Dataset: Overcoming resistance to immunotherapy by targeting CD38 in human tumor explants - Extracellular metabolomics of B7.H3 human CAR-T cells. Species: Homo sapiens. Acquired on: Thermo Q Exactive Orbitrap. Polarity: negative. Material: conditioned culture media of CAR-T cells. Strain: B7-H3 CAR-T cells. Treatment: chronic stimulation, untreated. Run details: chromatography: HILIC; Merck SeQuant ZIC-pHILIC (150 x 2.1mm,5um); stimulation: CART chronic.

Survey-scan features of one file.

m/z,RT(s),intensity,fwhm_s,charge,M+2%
243.050,490,1.3e6,27,1,-
304.042,490,8.0e5,10,-,-
141.019,490,6.4e5,14,-,-
403.060,490,5.7e5,23,-,-
539.122,490,3.5e5,8,-,-
88.004,490,2.6e5,52,-,-
151.984,490,2.3e5,12,-,-
348.062,490,2.1e5,28,-,-
308.079,490,2.1e5,16,-,-
343.088,491,7.7e5,12,1,-
478.137,491,6.4e5,7,-,-
344.102,491,4.1e5,10,-,-
336.074,491,3.6e5,9,-,-
189.004,491,3.3e5,37,-,-
375.056,491,2.5e5,25,-,-
269.047,491,2.0e5,16,-,-
204.014,491,2.0e5,20,-,-
447.061,492,4.4e5,9,-,-
326.091,492,3.9e5,9,-,-
116.983,492,3.0e5,28,-,-
417.010,492,2.9e5,10,-,-
455.047,492,2.6e5,10,-,-
407.082,492,2.3e5,12,-,-
96.985,492,2.1e5,36,-,-
409.025,493,1.6e6,13,1,-
408.028,493,4.0e5,15,-,-
172.001,493,4.0e5,18,-,-
319.067,493,3.6e5,25,-,-
372.970,493,3.4e5,12,-,-
364.039,493,2.2e5,13,-,-
533.024,493,2.1e5,8,-,-
362.986,494,8.4e5,12,1,-
330.051,494,6.6e5,18,-,-
344.976,494,6.3e5,9,-,-
487.002,494,4.2e5,10,-,-
362.053,494,3.3e5,8,-,-
482.115,494,3.2e5,10,-,-
361.989,494,2.7e5,9,-,-
336.989,494,2.1e5,13,-,-
200.056,495,1.8e6,14,1,-
